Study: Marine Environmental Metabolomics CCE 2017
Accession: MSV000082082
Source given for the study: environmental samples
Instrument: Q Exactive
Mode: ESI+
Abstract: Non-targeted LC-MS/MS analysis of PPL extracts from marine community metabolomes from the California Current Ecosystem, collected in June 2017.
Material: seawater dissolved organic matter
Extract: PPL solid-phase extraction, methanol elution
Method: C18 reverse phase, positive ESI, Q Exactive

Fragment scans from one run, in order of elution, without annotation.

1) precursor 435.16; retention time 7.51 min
strong (>30%): 435.1576
medium (5-30%): 119.0859 145.1014 171.1175 227.1077 241.1229 269.1170 269.1522 283.1324 297.1486 325.1436 357.1712 371.1857 385.1671 399.1796 403.1318 403.1773 417.1898

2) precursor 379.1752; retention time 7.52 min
strong (>30%): 241.1226 255.1381 259.1325 287.1278 301.1432 319.1542 329.1386 347.1492 361.1653 379.1748
medium (5-30%): 157.1018 173.0964 199.1121 213.1271 269.1172 273.1483 315.1585 343.1543

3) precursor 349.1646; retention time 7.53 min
strong (>30%): 271.1329 303.1590 331.1538 331.1909 349.1643
medium (5-30%): 171.1167 187.1120 197.1324 215.1065 225.1275 229.1222 243.1383 257.1537 285.1485 285.1841 289.1439 313.1792 317.1390

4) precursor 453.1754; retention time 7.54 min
strong (>30%): 453.1726
medium (5-30%): 227.1072 231.1024 241.1227 255.1015 255.1379 257.1172 259.1332 297.1120 297.1490 315.1220 329.1386 343.1544 357.1699 361.1273 375.1429 421.1435 447.3463

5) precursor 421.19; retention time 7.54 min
strong (>30%): 421.1865
medium (5-30%): 119.0859 171.1170 211.1125 227.1069 241.1223 255.1390 283.1327 287.1280 297.1485 301.1433 311.1274 315.1591 325.1433 329.1382 343.1547 371.1484 389.1624

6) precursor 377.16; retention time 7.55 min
strong (>30%): 377.1581
medium (5-30%): 211.1119 215.1075 225.1275 257.1176 271.1333 281.1541 285.1484 299.1276 299.1636 313.1797 317.1379 317.1752 331.1906 341.1754 345.1337 359.1476 359.1860

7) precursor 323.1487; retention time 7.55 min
strong (>30%): 203.1066 217.1226 245.1177 263.1269 265.1434 305.1744 323.1478
medium (5-30%): 109.0648 157.1013 159.1173 175.1122 185.0965 189.0913 199.1119 231.1021 277.1433 291.1220 305.1378

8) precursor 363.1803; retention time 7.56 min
strong (>30%): 171.1167 197.1324 243.1380 257.1535 271.1674 285.1483 299.1638 303.1595 317.1749 327.1588 345.1702 363.1806
medium (5-30%): 157.1014 211.1114 225.1276 229.1221 271.1367 303.1226

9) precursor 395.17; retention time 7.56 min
strong (>30%): 317.1384 395.1689
medium (5-30%): 171.1165 201.0914 211.1121 215.1068 229.1224 243.1012 243.1377 257.1173 257.1541 275.1278 285.1121 289.1432 303.1223 335.1492 363.1439 377.1574

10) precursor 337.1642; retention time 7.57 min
strong (>30%): 145.1010 157.1016 159.1177 171.1168 189.0914 199.1118 203.1058 213.1270 217.0866 217.1223 231.1382 245.1176 259.1329 273.1483 287.1271 291.1592 319.1538 337.1648

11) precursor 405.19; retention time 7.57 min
strong (>30%): 387.1795 405.1912
medium (5-30%): 157.1012 211.1122 225.1283 239.1069 253.1228 281.1531 285.1481 299.1265 299.1631 309.1483 313.1433 327.1591 341.1753 345.1387 345.1699 355.1542

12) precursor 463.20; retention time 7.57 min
strong (>30%): 83.0494 105.0699 119.0857 133.1016 145.1014 173.0963 195.1169 227.1069 241.1226 293.1532 307.1323 325.1422 339.1604 353.1363 367.1544 385.1645 431.1710 447.3468

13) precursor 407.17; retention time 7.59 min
strong (>30%): 407.1688
medium (5-30%): 227.1066 241.1229 255.1383 269.1172 269.1529 283.1331 287.1271 297.1481 301.1428 311.1269 311.1638 315.1234 329.1380 329.1754 371.1860 375.1419 389.1548

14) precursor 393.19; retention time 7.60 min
strong (>30%): 199.1115 227.1073 241.1225 255.1376 269.1533 273.1134 283.1324 287.1274 287.1633 297.1476 301.1433 315.1588 329.1747 343.1551 361.1270 361.1666 375.1811 393.1922

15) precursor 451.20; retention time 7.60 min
strong (>30%): 451.2011
medium (5-30%): 135.0804 173.0967 239.1071 253.1222 267.1374 271.1342 281.1165 295.1318 299.1277 313.1433 341.1386 359.1488 373.1638 401.1604 419.1710 433.1852 447.3473

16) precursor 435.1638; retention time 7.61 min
strong (>30%): 171.1165 187.1114 197.0964 199.1118 211.1117 239.1072 253.1229 257.1176 299.1276 299.1641 313.1428 327.1230 331.1537 341.1386 345.1338 359.1489 387.1370 405.1555

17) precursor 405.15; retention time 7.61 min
strong (>30%): 405.1521
medium (5-30%): 173.0964 211.1127 239.1069 239.1429 257.1173 267.1016 267.1368 271.1326 281.1537 285.1486 299.1636 313.1426 327.1590 341.1754 359.1845 373.1270 387.1795

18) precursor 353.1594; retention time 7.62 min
strong (>30%): 119.0855 171.1170 173.0962 187.1118 201.0905 205.1223 215.1069 219.1020 229.1224 233.1176 243.1013 247.1336 261.1119 275.1279 293.1382 303.1221 321.1342 353.1609

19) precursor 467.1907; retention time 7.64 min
strong (>30%): 467.1895
medium (5-30%): 83.0494 107.0857 109.0650 173.0964 239.1065 269.1171 301.1435 311.1273 311.1642 315.1226 329.1396 343.1548 357.1336 375.1458 389.1590 435.1640 447.3465

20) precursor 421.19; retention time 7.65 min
strong (>30%): 421.1860
medium (5-30%): 171.1169 173.0964 227.1074 229.1222 237.1277 241.1230 269.1175 283.1334 297.1483 311.1272 315.1591 329.1381 343.1543 361.1653 371.1490 389.1612 403.1720

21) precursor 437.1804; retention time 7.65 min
strong (>30%): 150.0913 157.1016 171.1169 173.0965 213.0922 231.1019 241.1225 269.1176 273.1119 283.1325 301.1435 311.1278 315.1219 329.1385 343.1548 347.1492 361.1641 389.1591

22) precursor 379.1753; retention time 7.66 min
strong (>30%): 301.1434 319.1546 347.1490 379.1743
medium (5-30%): 157.1015 199.1118 227.1074 241.1226 245.1177 259.1325 273.1484 283.1326 287.1277 315.1590 329.1382 333.1693 361.1624 361.2033

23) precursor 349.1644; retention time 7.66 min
strong (>30%): 229.1227 243.1375 271.1331 303.1586 331.1535 331.1909 349.1644
medium (5-30%): 171.1167 183.1168 187.1120 197.1324 211.1120 215.1071 257.1176 257.1531 285.1485 289.1437 317.1386

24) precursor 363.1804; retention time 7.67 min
strong (>30%): 225.1279 229.1231 243.1381 257.1542 285.1485 299.1640 303.1589 317.1748 345.1704 363.1805
medium (5-30%): 171.1166 215.1074 243.1019 271.1336 285.1121 313.1428 327.1585 331.1539

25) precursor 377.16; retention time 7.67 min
strong (>30%): 377.1581
medium (5-30%): 211.1124 229.1222 243.1386 257.1171 257.1534 271.1332 285.1124 285.1485 299.1278 299.1645 317.1387 327.1599 331.1534 331.1910 341.1759 345.1334 359.1864

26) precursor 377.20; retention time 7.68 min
strong (>30%): 183.1163 197.0963 211.1119 229.1222 239.1077 253.1234 271.1358 271.1685 285.1124 299.1275 299.1640 313.1797 317.1386 331.1567 331.1848 341.1757 359.1867 377.1973

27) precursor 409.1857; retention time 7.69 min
strong (>30%): 171.1178 211.1120 225.1272 229.1226 243.1380 253.1233 257.1168 271.0966 271.1325 285.1485 299.1274 313.1434 317.1383 331.1539 359.1483 377.1612 391.1764 409.1890

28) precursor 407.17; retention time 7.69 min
strong (>30%): 407.1683
medium (5-30%): 171.1170 227.1070 241.1222 255.1008 255.1385 269.1183 269.1526 287.1271 301.1431 329.1384 343.1915 347.1501 357.1337 371.1856 375.1430 389.1526 389.2013

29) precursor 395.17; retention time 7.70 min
strong (>30%): 257.1177 317.1385 395.1696
medium (5-30%): 173.0964 185.1328 187.1120 215.1070 229.1225 239.1079 243.1017 271.1328 275.1275 285.1127 285.1490 303.1227 335.1484 345.1341 363.1433

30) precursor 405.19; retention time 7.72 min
strong (>30%): 405.1917
medium (5-30%): 109.0650 119.0858 229.1224 239.1073 281.1173 281.1543 299.1276 299.1642 313.1433 327.1594 341.1749 345.1718 355.1542 359.1864 373.1246 373.1670 387.1783

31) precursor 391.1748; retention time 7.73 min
strong (>30%): 149.0236 391.1744
medium (5-30%): 167.0341 211.1125 225.1277 229.1221 253.1227 271.0965 271.1328 285.1487 295.1322 299.1278 313.1431 331.1172 331.1542 359.1495 373.1617 373.2043

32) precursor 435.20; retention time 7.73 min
strong (>30%): 109.0649 227.1071 269.1543 279.1378 283.1324 297.1481 311.1635 325.1418 339.1596 343.1549 357.1713 371.1849 375.1443 375.1828 385.1653 403.1318 403.1781 417.1919

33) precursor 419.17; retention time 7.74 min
strong (>30%): 419.1679
medium (5-30%): 145.1012 209.1328 211.1121 253.1219 267.1378 281.1168 295.1687 299.1630 341.1406 341.1702 355.1909 359.1503 369.1698 387.1401 387.1867 401.1502 401.1971

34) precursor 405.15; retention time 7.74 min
strong (>30%): 405.1522
medium (5-30%): 145.1014 225.1281 253.1239 267.1403 281.1531 285.1125 299.1280 299.1637 309.1485 313.1433 327.1584 341.1747 345.1710 355.1560 359.1874 373.1701 387.1832

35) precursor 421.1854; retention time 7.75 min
strong (>30%): 421.1859
medium (5-30%): 161.0963 241.1217 255.1384 269.1172 269.1531 283.1325 287.1268 297.1486 301.1419 311.1272 315.1600 325.1440 329.1380 343.1549 371.1467 389.1590 403.1688

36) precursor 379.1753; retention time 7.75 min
strong (>30%): 241.1226 301.1430 319.1547 329.1379 379.1748
medium (5-30%): 157.1012 199.1121 213.1275 227.1068 255.1379 269.1169 273.1483 283.1328 287.1278 315.1591 333.1696 347.1491 361.1642

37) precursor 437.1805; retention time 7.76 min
strong (>30%): 437.1828
medium (5-30%): 171.1178 173.0962 215.1075 267.1385 281.1198 281.1511 285.1143 285.1498 299.1295 299.1659 327.1241 327.1622 341.1768 345.1358 359.1461 387.1470 405.1545

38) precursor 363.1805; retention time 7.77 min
strong (>30%): 197.0964 225.1284 239.1434 243.1386 257.1534 267.1380 285.1483 299.1637 303.1589 317.1749 331.1543 345.1704 363.1802
medium (5-30%): 183.1173 215.1068 229.1234 271.1667 303.1218

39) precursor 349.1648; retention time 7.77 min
strong (>30%): 229.1225 243.1379 271.1325 289.1433 303.1585 331.1540 349.1643
medium (5-30%): 145.1013 157.1012 169.1013 171.1173 183.1168 211.1123 257.1536 285.1848 313.1793 317.1386 331.1907

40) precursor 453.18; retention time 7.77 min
strong (>30%): 107.0852 255.1009 269.1152 283.0949 283.1311 301.1058 301.1415 315.1206 315.1575 325.1410 329.1372 333.1335 343.1151 343.1525 357.1683 375.1432 421.1420 447.3445

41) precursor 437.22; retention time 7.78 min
strong (>30%): 105.0703 123.0811 215.1089 227.1084 239.1083 253.1238 257.1161 271.1346 285.1144 299.1294 299.1664 317.1415 327.1245 341.1783 345.1359 359.1514 377.1609 405.1535

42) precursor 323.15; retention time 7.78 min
strong (>30%): 157.1014 159.1169 161.0966 185.0963 189.0913 199.1116 203.1065 217.1232 231.1016 231.1380 245.1174 245.1541 263.1278 287.1639 291.1234 305.1382 305.1748 323.1482

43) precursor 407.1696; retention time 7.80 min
strong (>30%): 407.1686
medium (5-30%): 227.1079 241.1230 255.1021 255.1397 269.1173 269.1529 283.1326 287.1283 297.1477 301.1432 311.1640 315.1224 329.1378 329.1750 343.1912 347.1489 375.1435

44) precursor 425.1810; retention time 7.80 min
strong (>30%): 171.1170 173.0968 199.1122 213.0915 227.1078 229.1225 245.1164 255.1027 269.1176 273.1123 287.1276 301.1069 301.1436 315.1223 333.1326 347.1496 375.1435 393.1549

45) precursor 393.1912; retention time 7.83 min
strong (>30%): 157.1016 199.1117 227.1076 241.1234 255.1386 269.1537 273.1483 283.1321 287.1276 301.1435 315.1222 315.1588 329.1734 343.1550 347.1861 361.1664 375.1803 393.1923

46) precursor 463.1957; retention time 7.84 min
strong (>30%): 463.1963
medium (5-30%): 95.0492 95.0856 105.0699 107.0855 109.0651 109.1014 119.0859 159.1172 183.1169 211.1127 225.1282 251.1072 325.1435 339.1615 385.1649 431.1716 447.3465

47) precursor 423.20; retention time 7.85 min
strong (>30%): 201.0908 211.1110 215.1060 241.1214 257.1171 271.1312 285.1106 285.1466 299.1261 299.1624 313.1409 317.1368 327.1577 331.1145 331.1523 345.1687 373.1664 391.1333

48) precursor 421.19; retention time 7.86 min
strong (>30%): 421.1861
medium (5-30%): 109.0649 145.1013 225.1280 227.1066 237.1281 241.1228 255.1383 283.1335 301.1436 311.1273 325.1440 329.1391 343.1545 343.1920 361.1671 389.1594 403.1710

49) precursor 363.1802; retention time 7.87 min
strong (>30%): 215.1074 229.1218 243.1382 257.1538 285.1487 299.1639 303.1587 317.1750 331.1545 345.1704 363.1808
medium (5-30%): 157.1011 171.1169 187.1120 243.1012 271.1363 271.1660 327.1594

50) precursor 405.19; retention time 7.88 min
strong (>30%): 174.1278 327.1598 405.1917
medium (5-30%): 211.1117 225.1266 239.1437 267.1378 281.1528 285.1476 297.1837 299.1280 299.1642 313.1428 341.1750 345.1718 359.1829 373.1649 387.1771

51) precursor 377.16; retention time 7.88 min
strong (>30%): 377.1584
medium (5-30%): 211.1125 229.1219 239.1077 243.1391 257.1161 257.1557 285.1119 285.1483 299.1274 299.1644 313.1798 317.1389 327.1596 331.1915 341.1751 345.1709 359.1859

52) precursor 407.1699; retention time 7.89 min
strong (>30%): 407.1687
medium (5-30%): 241.1228 245.1170 255.1391 269.1195 269.1531 283.1338 287.1280 297.1122 301.1438 311.1639 315.1224 315.1591 329.1382 329.1755 347.1498 375.1407 389.1987

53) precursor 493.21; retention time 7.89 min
strong (>30%): 493.2085
medium (5-30%): 95.0857 119.0854 121.1015 123.0805 145.1016 157.1017 201.0911 211.1115 227.1067 253.1232 295.1334 309.1480 323.1274 337.1427 355.1549 447.3468 461.1860

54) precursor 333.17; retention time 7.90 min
strong (>30%): 273.1486 287.1643 315.1592 333.1693
medium (5-30%): 145.1017 157.1020 171.1170 185.0963 185.1330 213.1274 227.1080 227.1430 241.1221 255.1020 255.1376 269.1543 297.1481 315.1954

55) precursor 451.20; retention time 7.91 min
strong (>30%): 451.1992
medium (5-30%): 109.0650 123.0807 135.0807 199.1121 203.1068 229.1230 239.1067 271.1327 281.1174 299.1281 313.1426 341.1391 359.1499 373.1664 401.1593 419.1731 447.3460

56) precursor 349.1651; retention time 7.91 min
strong (>30%): 211.1125 229.1223 243.1383 271.1327 289.1434 317.1393 331.1534 331.1908 349.1643
medium (5-30%): 145.1013 187.1124 215.1077 225.1275 257.1178 285.1480 285.1843 299.1274 303.1589

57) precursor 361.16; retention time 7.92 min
strong (>30%): 361.1637
medium (5-30%): 157.1014 195.1175 209.1330 213.0914 227.1067 227.1435 241.1226 255.1373 269.1541 283.1331 297.1491 301.1438 301.1804 315.1587 329.1389 343.1565 343.1864

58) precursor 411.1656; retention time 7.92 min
strong (>30%): 411.1650
medium (5-30%): 109.0651 187.1122 199.1123 213.0917 213.1277 241.1237 255.1387 259.0972 273.1482 283.1328 287.1280 301.1434 315.1596 319.1178 319.1552 333.1329 361.1664

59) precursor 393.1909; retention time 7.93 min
strong (>30%): 171.1178 213.0914 213.1275 241.1228 255.1380 259.1330 269.1528 273.1128 283.1329 287.1280 287.1641 301.1431 315.1593 343.1548 361.1275 361.1674 375.1807 393.1918

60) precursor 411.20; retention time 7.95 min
strong (>30%): 157.1016 185.1330 203.1075 213.0918 213.1279 227.1069 231.1030 241.1221 245.1169 255.1399 273.1120 287.1277 301.1434 315.1589 319.1181 329.1400 333.1364 333.1693
